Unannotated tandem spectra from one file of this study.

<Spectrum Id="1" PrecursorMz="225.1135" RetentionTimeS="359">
<mzs>210.090 225.113</mzs>
<intensities>4.3 100.0</intensities>
</Spectrum>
